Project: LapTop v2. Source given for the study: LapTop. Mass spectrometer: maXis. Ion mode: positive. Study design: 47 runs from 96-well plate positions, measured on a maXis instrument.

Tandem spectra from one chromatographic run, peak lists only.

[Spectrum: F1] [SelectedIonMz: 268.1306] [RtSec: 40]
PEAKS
136.062;100 / 119.035;28 / 136.930;11 / 137.061;10 / 154.872;10 /
109.101;10 / 120.041;10 / 109.049;9 / 127.053;9 / 116.928;9 /
198.917;9 / 140.003;9 / 215.078;9 / 129.068;8 / 76.007;8 /
217.910;8 / 128.057;7 / 249.150;7

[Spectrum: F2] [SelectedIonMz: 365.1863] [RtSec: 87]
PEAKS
183.101;100 / 233.076;29 / 239.137;15 / 173.048;15 / 185.073;15 /
199.062;14 / 113.026;14 / 207.099;14 / 299.079;14 / 215.032;13 /
286.177;13 / 123.009;13 / 232.826;13 / 246.077;12 / 168.996;12 /
215.113;12 / 298.976;12 / 94.049;11

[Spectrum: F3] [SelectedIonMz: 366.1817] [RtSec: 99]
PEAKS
183.100;100 / 205.083;53 / 245.046;45 / 306.247;38 / 284.085;38 /
168.105;35 / 243.092;35 / 261.095;33 / 281.083;33 / 289.115;33 /
307.194;33 / 144.992;32 / 70.014;30 / 118.069;30 / 224.101;30 /
249.044;30 / 281.243;30 / 172.987;29

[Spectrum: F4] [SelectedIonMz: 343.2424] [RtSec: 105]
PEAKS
183.100;100 / 105.035;19 / 181.088;11 / 165.086;9 / 212.990;9 /
62.972;8 / 163.075;8 / 176.869;8 / 106.037;8 / 140.960;8 /
185.081;7 / 193.046;7 / 271.010;7 / 183.063;7 / 184.099;7 /
325.165;6 / 137.093;6 / 164.059;6

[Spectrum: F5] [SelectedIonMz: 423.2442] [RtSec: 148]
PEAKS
223.095;100 / 224.096;35 / 139.038;33 / 225.110;31 / 251.125;20 /
267.122;19 / 169.076;14 / 153.058;13 / 234.866;13 / 151.043;13 /
410.202;13 / 207.097;12 / 209.075;12 / 157.077;12 / 175.078;12 /
213.120;11 / 268.971;11 / 295.195;11

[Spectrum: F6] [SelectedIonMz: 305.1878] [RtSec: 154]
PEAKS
137.061;100 / 122.036;86 / 153.067;42 / 181.063;38 / 138.066;26 /
123.037;20 / 241.086;16 / 141.066;14 / 209.055;14 / 84.996;14 /
115.063;14 / 65.003;13 / 205.009;13 / 180.907;13 / 185.100;13 /
211.975;13 / 142.076;12 / 93.027;12

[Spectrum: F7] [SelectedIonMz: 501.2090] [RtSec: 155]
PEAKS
207.067;100 / 283.155;76 / 137.062;55 / 205.999;53 / 261.070;52 /
148.030;51 / 170.995;51 / 221.095;48 / 203.010;45 / 411.135;45 /
67.977;44 / 255.128;44 / 185.038;43 / 138.054;42 / 153.125;42 /
185.088;42 / 205.936;42 / 225.078;42

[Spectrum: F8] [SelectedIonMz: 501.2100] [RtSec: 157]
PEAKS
471.109;100 / 317.089;95 / 241.138;93 / 185.014;92 / 139.040;91 /
123.042;88 / 137.057;80 / 203.055;80 / 297.164;70 / 281.142;68 /
170.058;67 / 369.116;60 / 291.120;56 / 229.067;54 / 297.127;54 /
127.036;53 / 267.009;50 / 122.036;49

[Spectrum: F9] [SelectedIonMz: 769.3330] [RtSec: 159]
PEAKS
139.041;100 / 185.081;76 / 123.044;74 / 165.053;63 / 501.159;62 /
147.044;37 / 153.055;30 / 291.086;30 / 207.064;25 / 517.121;23 /
259.071;22 / 266.086;22 / 409.184;21 / 219.068;20 / 102.059;19 /
205.057;19 / 384.019;19 / 253.071;17

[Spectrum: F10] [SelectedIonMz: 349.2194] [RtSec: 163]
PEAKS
153.054;100 / 185.081;92 / 125.059;75 / 154.062;49 / 139.040;34 /
110.036;21 / 186.087;14 / 111.043;14 / 155.068;13 / 170.057;12 /
127.040;11 / 155.035;10 / 125.079;7 / 212.076;7 / 95.012;6 /
126.062;5 / 140.046;5 / 170.090;5

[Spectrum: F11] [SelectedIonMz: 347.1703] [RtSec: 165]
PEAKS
185.080;100 / 153.054;68 / 154.063;50 / 125.060;37 / 111.044;27 /
110.033;26 / 211.083;23 / 139.037;20 / 223.071;19 / 208.100;18 /
150.174;17 / 197.089;17 / 182.069;17 / 146.957;16 / 179.039;16 /
152.042;16 / 95.015;15 / 95.051;15

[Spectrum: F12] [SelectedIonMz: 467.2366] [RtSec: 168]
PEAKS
251.124;100 / 283.145;74 / 281.132;59 / 241.139;38 / 449.177;37 /
265.141;36 / 152.039;34 / 183.063;33 / 450.175;32 / 181.053;30 /
282.139;29 / 239.098;28 / 193.032;27 / 274.079;26 / 279.117;26 /
289.108;26 / 266.920;25 / 185.045;25

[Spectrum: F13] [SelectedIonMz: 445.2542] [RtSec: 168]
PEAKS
265.143;100 / 193.085;48 / 266.144;43 / 175.076;41 / 161.093;39 /
111.043;36 / 247.132;31 / 158.070;30 / 211.114;30 / 199.112;27 /
105.070;26 / 147.079;26 / 159.079;26 / 171.116;22 / 119.086;21 /
172.090;20 / 143.082;20 / 133.065;19

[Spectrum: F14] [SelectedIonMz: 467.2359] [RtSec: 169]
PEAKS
283.152;100 / 281.136;47 / 266.144;31 / 167.073;30 / 279.117;24 /
140.054;23 / 181.050;23 / 267.116;21 / 265.137;17 / 253.143;17 /
173.026;17 / 293.061;17 / 441.205;17 / 161.110;15 / 165.054;15 /
449.183;15 / 151.037;15 / 363.122;15

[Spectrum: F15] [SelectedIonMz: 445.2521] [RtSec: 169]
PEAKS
265.143;100 / 193.085;46 / 159.117;38 / 147.081;27 / 201.127;27 /
247.130;25 / 175.075;24 / 111.043;23 / 159.081;21 / 217.122;18 /
172.087;17 / 211.109;17 / 189.090;17 / 145.100;16 / 187.112;16 /
135.079;15 / 158.073;15 / 229.124;14

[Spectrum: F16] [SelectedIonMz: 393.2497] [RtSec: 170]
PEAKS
149.025;100 / 123.082;59 / 151.040;57 / 169.055;48 / 192.096;44 /
98.989;37 / 209.080;37 / 150.035;34 / 128.019;34 / 151.081;34 /
193.090;34 / 192.072;32 / 193.070;30 / 304.131;30 / 391.211;30 /
107.079;29 / 249.046;29 / 288.128;29

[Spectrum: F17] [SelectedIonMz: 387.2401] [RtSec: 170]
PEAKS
149.096;100 / 123.080;97 / 207.140;62 / 95.086;54 / 119.086;39 /
165.128;36 / 189.124;33 / 124.087;30 / 105.069;25 / 171.115;22 /
107.085;21 / 91.057;21 / 133.101;20 / 181.076;16 / 174.102;15 /
179.145;15 / 96.087;15 / 159.076;15

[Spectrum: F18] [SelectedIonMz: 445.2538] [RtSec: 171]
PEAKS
265.143;100 / 193.086;53 / 175.077;52 / 211.110;48 / 247.132;45 /
145.101;40 / 159.082;39 / 147.078;36 / 187.108;34 / 105.067;33 /
123.084;31 / 131.085;30 / 155.086;29 / 189.094;29 / 161.097;27 /
158.071;27 / 199.111;27 / 119.085;24

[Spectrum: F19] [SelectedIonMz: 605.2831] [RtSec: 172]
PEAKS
265.146;100 / 397.128;45 / 251.128;36 / 254.115;33 / 283.146;32 /
366.147;31 / 135.126;30 / 353.193;30 / 339.117;30 / 135.045;28 /
162.103;28 / 106.076;28 / 141.070;28 / 347.138;28 / 332.699;27 /
351.189;27 / 111.039;26 / 160.084;26

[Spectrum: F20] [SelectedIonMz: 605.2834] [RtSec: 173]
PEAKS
365.134;100 / 447.184;87 / 205.129;82 / 235.049;67 / 219.077;63 /
307.131;62 / 332.071;61 / 337.158;58 / 173.090;56 / 131.094;55 /
111.052;51 / 187.116;50 / 265.143;50 / 271.090;50 / 283.154;50 /
133.069;49 / 193.087;49 / 232.158;49

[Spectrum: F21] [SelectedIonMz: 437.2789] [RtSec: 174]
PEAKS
251.120;100 / 167.075;70 / 181.049;55 / 249.066;54 / 210.068;53 /
253.108;53 / 215.145;52 / 252.131;52 / 219.118;51 / 248.081;51 /
209.075;50 / 150.091;50 / 205.083;50 / 215.063;49 / 289.121;49 /
145.030;48 / 162.124;48 / 242.079;48

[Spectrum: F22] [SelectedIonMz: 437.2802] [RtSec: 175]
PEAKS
123.042;100 / 151.037;88 / 267.156;67 / 251.129;63 / 253.144;60 /
297.101;57 / 175.036;56 / 391.187;54 / 147.049;53 / 80.000;51 /
233.062;51 / 132.086;49 / 153.063;49 / 172.094;48 / 219.112;46 /
153.019;44 / 294.102;43 / 187.075;41

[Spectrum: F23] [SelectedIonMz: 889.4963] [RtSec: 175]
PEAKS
265.143;100 / 247.133;31 / 266.146;15 / 111.044;11 / 217.125;11 /
199.110;10 / 193.088;10 / 211.111;9 / 229.121;8 / 155.108;7 /
219.138;7 / 447.179;6 / 194.092;5 / 159.084;5 / 201.122;5 /
467.188;5 / 159.114;5 / 445.214;4

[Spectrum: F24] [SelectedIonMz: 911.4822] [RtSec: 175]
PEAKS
467.190;100 / 468.190;35 / 323.110;12 / 469.190;9 / 249.109;9 /
397.185;8 / 308.359;7 / 391.168;6 / 155.087;6 / 502.225;6 /
379.160;6 / 449.181;6 / 665.176;6 / 162.106;5 / 173.097;5 /
256.084;5 / 334.125;5 / 352.140;5

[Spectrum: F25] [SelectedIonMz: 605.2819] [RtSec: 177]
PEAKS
267.157;100 / 181.046;96 / 321.136;96 / 337.119;91 / 297.168;85 /
187.040;75 / 111.146;72 / 249.106;70 / 268.085;70 / 365.132;70 /
139.091;69 / 339.011;68 / 525.625;65 / 193.065;63 / 236.230;63 /
307.170;63 / 363.112;63 / 390.185;63

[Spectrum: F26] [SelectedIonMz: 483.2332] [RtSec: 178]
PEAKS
137.060;100 / 481.262;73 / 265.089;48 / 237.091;42 / 122.037;41 /
165.072;41 / 211.077;40 / 131.052;39 / 225.109;37 / 333.087;37 /
163.076;36 / 209.058;36 / 193.062;34 / 283.151;34 / 257.065;33 /
297.110;30 / 270.089;29 / 220.008;29

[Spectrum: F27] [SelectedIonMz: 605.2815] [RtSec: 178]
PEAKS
443.171;100 / 365.132;86 / 181.050;85 / 387.100;77 / 323.144;76 /
177.102;65 / 307.117;65 / 241.105;58 / 267.067;58 / 267.153;57 /
295.116;55 / 117.070;54 / 366.143;54 / 137.982;53 / 307.246;52 /
281.144;51 / 419.154;51 / 258.106;50

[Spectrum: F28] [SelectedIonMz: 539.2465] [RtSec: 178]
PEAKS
283.154;100 / 297.166;83 / 151.039;76 / 181.050;62 / 175.038;58 /
523.261;58 / 281.133;56 / 295.119;56 / 267.154;55 / 137.060;52 /
295.153;48 / 279.119;37 / 313.098;37 / 119.047;37 / 269.138;37 /
293.135;33 / 167.069;33 / 182.052;33

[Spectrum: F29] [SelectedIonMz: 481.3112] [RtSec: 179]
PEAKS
137.061;100 / 285.110;39 / 222.066;37 / 265.089;34 / 267.154;32 /
194.069;30 / 297.154;30 / 122.038;30 / 282.096;29 / 293.094;28 /
173.058;27 / 191.070;27 / 196.083;27 / 184.072;26 / 223.079;26 /
237.115;26 / 297.111;25 / 250.115;25

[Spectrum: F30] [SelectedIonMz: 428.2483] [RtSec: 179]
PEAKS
184.073;100 / 104.108;20 / 125.000;19 / 143.107;14 / 425.226;12 /
278.147;11 / 256.062;10 / 245.138;10 / 133.065;9 / 183.152;9 /
169.071;9 / 407.198;9 / 196.080;9 / 202.121;9 / 216.112;9 /
131.049;9 / 165.094;9 / 168.059;9

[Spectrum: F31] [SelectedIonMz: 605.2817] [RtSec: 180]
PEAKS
365.131;100 / 321.124;95 / 325.165;92 / 309.133;77 / 307.152;75 /
603.215;75 / 184.079;73 / 267.157;73 / 229.114;70 / 443.162;70 /
131.054;69 / 445.196;67 / 162.060;65 / 521.176;65 / 539.178;64 /
345.160;62 / 283.083;61 / 369.255;61

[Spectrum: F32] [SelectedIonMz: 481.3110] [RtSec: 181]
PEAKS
137.062;100 / 267.162;74 / 265.089;52 / 194.071;51 / 138.064;49 /
297.110;48 / 165.068;46 / 122.037;41 / 237.086;39 / 151.041;35 /
285.104;35 / 269.070;34 / 179.090;33 / 175.070;32 / 193.065;32 /
168.056;30 / 144.056;30 / 315.123;30

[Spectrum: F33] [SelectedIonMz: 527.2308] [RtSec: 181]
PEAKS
267.159;100 / 525.289;98 / 151.038;76 / 281.133;68 / 283.152;67 /
181.047;63 / 317.084;32 / 271.112;31 / 268.162;30 / 266.141;25 /
297.131;25 / 123.051;24 / 152.045;24 / 192.792;22 / 297.043;21 /
223.042;20 / 269.174;19 / 282.141;18

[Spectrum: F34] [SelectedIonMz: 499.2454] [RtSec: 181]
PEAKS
137.059;100 / 267.158;81 / 253.142;57 / 271.094;45 / 272.096;44 /
271.116;40 / 122.040;34 / 251.095;29 / 497.210;28 / 193.080;28 /
267.112;28 / 153.071;27 / 207.099;27 / 119.047;26 / 249.100;24 /
151.076;24 / 151.035;24 / 239.069;24

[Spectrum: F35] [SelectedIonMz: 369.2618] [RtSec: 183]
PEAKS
367.178;100 / 351.215;87 / 367.215;74 / 168.103;58 / 141.075;52 /
169.025;52 / 187.086;51 / 238.159;50 / 186.855;48 / 193.075;47 /
155.038;46 / 160.994;46 / 281.020;46 / 123.045;45 / 152.063;45 /
310.167;45 / 127.000;44 / 129.101;44

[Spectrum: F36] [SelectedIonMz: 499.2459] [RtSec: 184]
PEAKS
207.104;100 / 137.061;81 / 249.111;61 / 265.103;57 / 205.085;56 /
255.121;54 / 267.154;52 / 497.230;44 / 265.136;42 / 269.085;39 /
124.054;39 / 211.075;39 / 483.250;39 / 239.136;38 / 261.105;36 /
183.001;35 / 217.148;35 / 234.105;35

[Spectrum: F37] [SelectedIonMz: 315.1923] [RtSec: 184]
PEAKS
211.075;100 / 237.090;25 / 225.090;23 / 199.074;20 / 115.054;20 /
279.138;20 / 131.050;19 / 105.034;19 / 203.087;13 / 128.061;13 /
238.091;12 / 212.080;12 / 182.075;12 / 165.068;11 / 107.047;11 /
183.081;11 / 197.059;10 / 141.071;10

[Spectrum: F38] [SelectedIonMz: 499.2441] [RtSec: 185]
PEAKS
267.160;100 / 153.028;55 / 223.071;54 / 181.052;51 / 154.062;42 /
325.201;41 / 151.040;40 / 123.040;37 / 152.047;37 / 107.049;36 /
132.046;36 / 311.741;36 / 45.016;35 / 185.046;35 / 145.042;34 /
323.142;33 / 336.122;33 / 402.138;33

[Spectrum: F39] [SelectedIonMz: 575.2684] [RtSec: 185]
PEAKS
167.070;100 / 173.064;32 / 171.081;26 / 321.135;23 / 247.035;21 /
145.062;21 / 249.114;20 / 417.147;20 / 211.075;19 / 335.151;18 /
337.114;17 / 560.184;17 / 233.088;17 / 387.144;17 / 202.073;16 /
303.126;16 / 324.076;16 / 160.999;16

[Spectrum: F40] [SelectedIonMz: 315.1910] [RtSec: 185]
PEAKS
211.075;100 / 107.050;28 / 237.091;20 / 129.071;17 / 225.091;16 /
105.034;16 / 115.053;13 / 279.141;13 / 116.061;13 / 103.056;11 /
155.088;11 / 212.080;10 / 165.068;10 / 199.076;10 / 241.084;10 /
117.071;9 / 131.048;8 / 128.062;8

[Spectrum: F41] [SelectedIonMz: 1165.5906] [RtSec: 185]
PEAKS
249.113;100 / 267.120;34 / 250.114;23 / 237.107;13 / 189.087;9 /
181.053;9 / 605.223;8 / 116.849;8 / 591.166;8 / 251.128;8 /
399.137;8 / 248.754;7 / 229.154;7 / 506.674;7 / 534.193;7 /
190.090;7 / 252.135;7 / 417.263;7

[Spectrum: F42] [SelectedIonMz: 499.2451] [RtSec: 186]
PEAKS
267.155;100 / 151.038;80 / 181.050;71 / 323.151;55 / 151.059;50 /
267.087;50 / 496.246;43 / 194.102;42 / 249.106;39 / 337.135;38 /
172.972;36 / 201.012;35 / 185.081;34 / 167.077;33 / 187.141;33 /
153.054;33 / 159.117;32 / 443.695;32

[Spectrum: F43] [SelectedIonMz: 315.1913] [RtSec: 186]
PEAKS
211.076;100 / 237.091;21 / 105.034;20 / 115.054;19 / 107.049;19 /
116.062;18 / 199.076;16 / 225.091;14 / 129.070;12 / 279.141;12 /
128.060;11 / 154.079;11 / 212.081;11 / 241.085;11 / 213.087;11 /
181.067;8 / 132.054;8 / 153.068;7

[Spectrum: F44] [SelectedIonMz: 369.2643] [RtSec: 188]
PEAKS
367.211;100 / 351.219;62 / 220.020;34 / 207.102;33 / 249.112;32 /
144.081;30 / 110.067;28 / 131.054;28 / 367.174;28 / 158.076;27 /
269.073;27 / 211.090;27 / 288.020;27 / 118.088;26 / 181.059;26 /
332.979;26 / 121.076;26 / 139.075;26

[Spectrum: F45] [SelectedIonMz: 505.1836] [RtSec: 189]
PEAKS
265.143;100 / 221.042;68 / 181.050;48 / 295.161;47 / 177.164;42 /
263.125;42 / 267.156;41 / 251.124;40 / 321.131;40 / 149.133;35 /
149.069;34 / 67.943;33 / 266.148;33 / 117.070;31 / 279.128;31 /
122.115;30 / 165.125;30 / 224.101;30

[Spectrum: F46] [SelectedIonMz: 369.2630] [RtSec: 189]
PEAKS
367.208;100 / 218.130;58 / 351.213;44 / 148.051;29 / 367.171;24 /
236.142;21 / 362.038;20 / 136.047;20 / 185.022;19 / 176.082;19 /
163.082;18 / 206.133;17 / 222.068;17 / 133.063;16 / 216.837;16 /
277.089;16 / 251.135;16 / 280.091;16

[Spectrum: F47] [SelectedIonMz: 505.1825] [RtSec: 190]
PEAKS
137.095;100 / 191.138;93 / 265.144;76 / 266.157;74 / 133.099;59 /
181.051;54 / 167.067;52 / 211.073;51 / 121.102;50 / 209.156;47 /
162.124;46 / 137.059;42 / 189.055;42 / 281.138;39 / 165.126;39 /
265.103;39 / 297.109;35 / 149.135;33

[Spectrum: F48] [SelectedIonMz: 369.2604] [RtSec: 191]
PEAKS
148.051;100 / 367.211;74 / 218.129;62 / 236.138;60 / 149.057;34 /
136.051;29 / 351.222;27 / 367.173;25 / 237.142;25 / 181.053;19 /
137.097;14 / 352.224;13 / 219.129;13 / 203.072;12 / 179.114;12 /
229.021;12 / 161.057;11 / 143.064;11

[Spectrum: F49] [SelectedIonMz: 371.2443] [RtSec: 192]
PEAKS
369.228;100 / 133.096;23 / 218.131;21 / 277.084;21 / 137.094;20 /
121.101;15 / 240.196;15 / 222.108;14 / 352.219;14 / 209.114;14 /
171.013;14 / 259.076;14 / 228.059;14 / 284.005;14 / 139.059;13 /
167.109;13 / 192.008;13 / 284.173;13

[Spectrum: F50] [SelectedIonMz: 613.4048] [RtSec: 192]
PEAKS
369.225;100 / 267.160;89 / 181.052;80 / 367.206;75 / 367.171;64 /
297.112;62 / 265.102;53 / 307.115;52 / 225.104;50 / 368.174;48 /
123.040;43 / 353.194;43 / 349.198;42 / 268.160;41 / 371.231;40 /
139.087;40 / 352.182;39 / 365.159;39

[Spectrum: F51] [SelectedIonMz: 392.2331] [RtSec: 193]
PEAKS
260.151;100 / 261.152;21 / 172.062;14 / 160.060;10 / 173.065;6 /
242.135;5 / 146.055;5 / 189.063;4 / 161.059;4 / 177.090;3 /
188.057;3 / 137.062;3 / 167.071;3 / 229.084;3 / 259.962;3 /
162.066;3 / 131.052;3 / 123.043;3

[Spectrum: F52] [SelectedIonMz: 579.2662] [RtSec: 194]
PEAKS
267.157;100 / 167.071;79 / 577.221;61 / 339.173;39 / 181.049;38 /
337.166;34 / 335.149;30 / 307.144;28 / 275.128;22 / 321.163;21 /
268.161;21 / 417.161;19 / 137.063;19 / 173.059;18 / 387.143;18 /
133.104;17 / 144.062;17 / 194.108;17

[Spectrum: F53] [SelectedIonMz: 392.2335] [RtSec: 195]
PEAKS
260.151;100 / 172.064;22 / 160.063;21 / 177.089;21 / 261.152;18 /
189.063;17 / 193.088;15 / 242.142;12 / 195.100;11 / 167.073;11 /
123.081;11 / 137.060;10 / 250.140;10 / 105.070;9 / 173.073;9 /
134.070;9 / 188.057;9 / 161.061;9

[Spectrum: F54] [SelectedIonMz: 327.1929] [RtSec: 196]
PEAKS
137.059;100 / 122.037;77 / 163.077;45 / 163.131;43 / 103.057;42 /
219.088;30 / 160.057;30 / 211.074;28 / 325.202;28 / 94.041;27 /
115.054;27 / 129.069;26 / 140.045;26 / 151.074;25 / 109.071;24 /
133.063;24 / 123.007;23 / 218.069;23

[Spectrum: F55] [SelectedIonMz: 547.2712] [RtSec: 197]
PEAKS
267.157;100 / 149.060;30 / 137.060;30 / 231.066;30 / 307.157;26 /
459.264;23 / 493.565;23 / 307.013;22 / 268.158;20 / 191.115;19 /
151.046;19 / 97.011;18 / 181.083;18 / 396.033;18 / 180.046;18 /
211.078;17 / 245.037;17 / 247.061;17

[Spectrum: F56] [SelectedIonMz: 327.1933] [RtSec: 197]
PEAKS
137.059;100 / 163.074;57 / 122.036;56 / 103.055;53 / 151.074;32 /
135.083;31 / 175.078;30 / 94.039;28 / 141.067;26 / 131.050;26 /
145.062;21 / 105.069;20 / 115.050;19 / 217.105;19 / 133.060;18 /
121.068;17 / 125.026;16 / 235.105;16

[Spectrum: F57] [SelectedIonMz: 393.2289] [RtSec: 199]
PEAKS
167.074;100 / 165.055;81 / 303.154;81 / 391.171;81 / 111.104;75 /
157.052;75 / 330.110;75 / 193.048;74 / 227.132;73 / 331.213;73 /
49.987;72 / 170.787;67 / 259.100;67 / 201.110;66 / 199.107;65 /
276.121;62 / 64.973;61 / 166.950;61

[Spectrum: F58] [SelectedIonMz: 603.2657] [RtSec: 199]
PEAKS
441.145;100 / 341.160;90 / 181.048;87 / 440.146;72 / 179.068;69 /
307.151;59 / 339.173;55 / 201.009;49 / 177.057;47 / 285.135;46 /
319.150;45 / 109.062;45 / 563.258;45 / 231.086;43 / 325.198;42 /
319.113;41 / 321.159;41 / 341.204;40

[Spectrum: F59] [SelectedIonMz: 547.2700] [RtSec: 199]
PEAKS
285.131;100 / 286.133;18 / 283.150;9 / 307.152;9 / 287.106;8 /
249.109;7 / 288.114;6 / 291.108;6 / 211.075;6 / 301.098;5 /
323.151;5 / 159.085;5 / 287.140;5 / 383.213;5 / 151.038;4 /
94.967;4 / 284.153;4 / 294.082;4

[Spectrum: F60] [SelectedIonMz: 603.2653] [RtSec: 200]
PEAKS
181.048;100 / 441.149;57 / 341.154;46 / 339.175;45 / 155.085;41 /
165.055;40 / 341.180;38 / 182.057;38 / 365.128;34 / 440.146;34 /
199.061;33 / 161.085;33 / 140.045;31 / 265.107;30 / 323.190;29 /
356.115;29 / 343.168;28 / 286.133;26
